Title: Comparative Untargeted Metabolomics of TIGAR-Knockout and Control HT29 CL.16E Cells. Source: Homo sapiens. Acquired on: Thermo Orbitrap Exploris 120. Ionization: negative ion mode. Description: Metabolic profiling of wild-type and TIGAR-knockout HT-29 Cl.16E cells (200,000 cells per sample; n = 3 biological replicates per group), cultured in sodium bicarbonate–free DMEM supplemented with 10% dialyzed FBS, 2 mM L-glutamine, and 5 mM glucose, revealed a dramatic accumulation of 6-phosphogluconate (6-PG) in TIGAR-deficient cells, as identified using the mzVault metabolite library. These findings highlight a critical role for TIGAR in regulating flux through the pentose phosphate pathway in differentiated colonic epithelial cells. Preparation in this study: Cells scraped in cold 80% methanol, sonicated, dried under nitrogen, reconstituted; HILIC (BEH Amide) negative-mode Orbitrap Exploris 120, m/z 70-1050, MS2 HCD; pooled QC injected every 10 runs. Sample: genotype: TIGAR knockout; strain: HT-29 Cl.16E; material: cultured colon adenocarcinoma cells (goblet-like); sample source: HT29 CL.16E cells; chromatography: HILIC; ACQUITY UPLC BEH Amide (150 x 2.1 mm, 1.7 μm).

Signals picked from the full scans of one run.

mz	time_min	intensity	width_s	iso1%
330.9017	6.65	1.2e6	30	-
173.0092	6.65	1.1e6	9	-
236.9105	6.65	9.8e5	29	-
116.9286	6.65	2.2e6	7	-
195.9058	6.65	2.2e6	42	-
258.9501	6.65	1.2e6	35	-
176.8953	6.65	6.0e5	19	-
273.8832	6.65	5.5e5	39	-
154.9476	6.67	3.2e6	2	-
198.0327	6.67	1.1e6	8	-
154.9751	6.68	1.4e6	3	-
196.9943	6.68	1.2e6	3	-
176.8952	6.68	6.1e5	2	-
112.0517	6.69	2.0e6	3	-
136.9646	6.70	8.0e5	9	-
706.2412	6.71	5.1e5	4	37
112.0517	6.72	1.9e6	2	-
605.1937	6.72	1.1e6	4	22
134.0472	6.72	8.1e5	13	-
88.9880	6.72	5.1e5	30	-
176.8953	6.73	6.3e5	19	-
154.9474	6.73	4.4e6	4	-
134.0472	6.75	9.5e5	12	-
112.9611	6.75	1.8e6	4	-
116.9286	6.75	2.4e6	3	-
133.0143	6.75	1.2e6	6	-
154.9751	6.76	1.4e6	3	-
95.9802	6.76	1.4e6	16	-
192.9114	6.78	8.5e5	32	-
173.0091	6.79	1.0e6	5	-
88.0404	6.79	6.3e5	5	-
299.0265	6.79	4.9e5	90	-
95.9802	6.80	1.4e6	3	-
573.9747	6.80	4.8e5	6	-
78.9590	6.81	6.3e6	3	-
96.9696	6.81	5.8e6	5	-
154.9474	6.82	6.1e6	6	-
116.9286	6.82	2.3e6	3	-
183.9675	6.83	1.5e6	3	9
154.0622	6.83	1.4e6	8	-
112.9611	6.83	1.7e6	3	-
112.0516	6.84	2.0e6	2	-
95.9802	6.84	1.5e6	5	-
153.0670	6.85	1.3e6	5	8
112.9611	6.86	1.8e6	2	-
78.9590	6.88	4.7e6	2	-
306.0766	6.88	1.2e6	29	-
183.9675	6.88	1.3e6	3	-
112.0517	6.88	1.8e6	2	-
154.0622	6.88	1.8e6	4	-
155.9470	6.88	6.7e5	13	-
208.9346	6.89	7.3e5	11	-
88.0404	6.90	6.2e5	14	-
96.9696	6.91	5.0e6	5	-
116.9286	6.91	2.4e6	3	-
78.9590	6.91	4.3e6	4	-
292.8915	6.91	1.3e6	21	-
236.9528	6.91	5.4e5	43	-
178.9837	6.92	6.7e5	16	-
112.0517	6.93	1.9e6	3	-
112.9611	6.93	1.6e6	6	-
95.9802	6.93	1.5e6	5	-
286.9120	6.93	5.5e5	12	-
146.0459	6.93	5.1e5	2	-
116.9286	6.94	2.3e6	2	-
192.0231	6.94	8.0e5	9	-
208.9346	6.94	7.9e5	6	-
111.0088	6.95	3.8e6	1	-
154.0622	6.95	1.6e6	1	-
192.9114	6.95	7.0e5	7	-
116.9286	6.97	2.6e6	2	-
78.9590	6.98	3.9e6	4	-
272.8832	6.98	2.3e6	44	-
233.9243	6.98	5.5e5	13	14
135.9451	6.99	4.8e5	2	-
173.9575	7.00	8.3e5	12	-
232.9247	7.00	3.2e6	13	-
95.9802	7.00	1.5e6	30	-
198.0327	7.00	1.1e6	22	-
250.9816	7.00	5.6e5	12	-
116.9286	7.01	2.4e6	2	-
112.0517	7.01	2.0e6	4	-
155.9470	7.01	8.8e5	7	-
166.9837	7.01	7.1e5	14	-
174.9548	7.01	6.8e5	11	-
156.9442	7.01	6.4e5	14	-
77.9696	7.01	6.0e5	69	-
120.0166	7.01	5.0e5	89	16
256.9611	7.01	7.4e5	14	-
197.0932	7.01	5.0e5	36	17
196.9943	7.02	3.9e6	12	3
178.9838	7.02	1.2e6	4	-
221.0307	7.03	1.5e6	3	6
72.9697	7.03	9.6e5	1	-
183.9675	7.03	1.4e6	35	9
112.0517	7.04	1.8e6	3	-
134.0473	7.04	9.9e5	4	-
154.0622	7.05	3.2e6	8	7
112.9611	7.05	1.6e6	6	-
89.0244	7.05	6.7e5	38	-
160.9494	7.05	7.7e5	2	-
96.9696	7.07	1.9e6	8	-
179.0561	7.07	6.3e5	18	-
116.9596	7.08	5.2e6	2	-
72.9697	7.09	3.2e6	4	-
160.9494	7.10	1.5e6	3	-
198.9052	7.10	8.9e5	3	-
154.0622	7.11	2.0e6	3	-
72.9697	7.11	3.7e6	1	-
112.9611	7.12	1.7e6	4	-
172.9260	7.12	1.7e6	4	-
272.8377	7.12	1.2e6	14	-
118.9577	7.12	6.5e5	5	-
198.9052	7.14	1.3e6	2	-
546.6729	7.15	6.1e5	10	-
112.9611	7.16	1.5e6	1	-
139.9756	7.16	1.2e6	7	-
408.7604	7.16	6.6e5	11	-
464.7270	7.16	5.3e5	10	-
294.8850	7.16	6.2e5	12	-
317.8229	7.17	3.1e6	8	4
373.7888	7.17	2.4e6	8	-
455.7347	7.17	2.4e6	8	5
154.0622	7.17	1.5e6	4	-
511.7014	7.17	1.2e6	7	-
375.7869	7.17	8.6e5	7	-
593.6473	7.17	6.7e5	7	-
513.6992	7.17	6.4e5	6	-
555.6914	7.17	5.1e5	6	-
458.7344	7.17	4.8e5	8	-
172.9260	7.18	2.2e6	8	-
112.9611	7.18	1.8e6	7	-
210.8819	7.18	8.5e5	9	-
320.8226	7.18	7.0e5	9	-
338.8150	7.18	6.5e5	9	-
296.8240	7.18	5.9e5	9	-
674.6420	7.18	5.6e5	8	-
714.5963	7.18	5.5e5	6	-
650.5976	7.19	1.5e6	9	-
378.7689	7.19	8.8e5	9	-
328.8042	7.19	7.2e5	12	-
434.7354	7.19	6.1e5	8	-
432.7374	7.19	3.3e6	9	-
514.6833	7.19	3.0e6	8	6
474.7294	7.19	2.1e6	9	-
336.8176	7.19	2.0e6	9	-
568.6520	7.19	1.7e6	8	-
614.6398	7.19	9.5e5	8	-
414.7654	7.19	7.4e5	11	-
177.9314	7.19	7.1e5	11	-
326.8152	7.19	6.1e5	11	-
72.9697	7.20	5.0e6	7	-
78.9590	7.20	2.0e6	9	-
612.6418	7.20	1.7e6	8	-
198.9053	7.20	1.6e6	7	-
570.6500	7.20	1.1e6	7	-
270.8487	7.20	1.1e6	12	-
240.8574	7.20	1.0e6	9	-
574.6860	7.20	8.6e5	8	-
712.5978	7.20	6.5e5	8	19
436.7734	7.20	6.4e5	9	-
788.5094	7.20	5.9e5	8	-
134.9255	7.20	4.9e5	20	-
160.9494	7.20	2.8e6	9	-
392.7833	7.20	1.2e6	9	-
476.7273	7.20	1.2e6	7	-
652.5958	7.20	1.0e6	7	-
74.9678	7.20	5.2e5	11	-
394.7815	7.20	4.9e5	7	-
254.8717	7.20	1.7e6	10	-
750.5535	7.21	5.3e5	6	-
97.9838	7.21	7.9e5	10	-
150.9471	7.21	6.6e5	11	-
139.9756	7.22	1.2e6	5	-
78.9590	7.22	1.4e6	1	-
496.7113	7.24	6.0e5	11	-
112.0517	7.24	1.6e6	2	-
96.9696	7.24	1.3e6	2	-
88.0404	7.25	5.2e5	33	-
78.9590	7.28	1.7e6	4	-
164.9550	7.29	3.2e6	88	-
138.9415	7.29	5.7e5	7	-
95.9857	7.29	3.4e6	2	-
154.9474	7.30	2.4e6	2	-
112.9611	7.30	1.7e6	4	-
154.0622	7.30	3.1e6	4	-
78.9590	7.30	1.8e6	3	-
172.9579	7.31	2.6e6	6	-
196.9943	7.31	2.0e6	5	-
116.9286	7.31	5.4e5	16	-
221.0307	7.32	1.2e6	8	8
178.9837	7.32	6.5e5	5	-
194.9058	7.32	6.4e5	7	-
96.9696	7.32	2.0e6	6	-
154.0622	7.33	3.2e6	4	8
154.9474	7.33	3.0e6	2	-
112.0517	7.34	1.9e6	40	-
96.9696	7.35	1.9e6	1	-
198.0327	7.35	7.8e5	23	-
154.9474	7.35	2.7e6	2	-
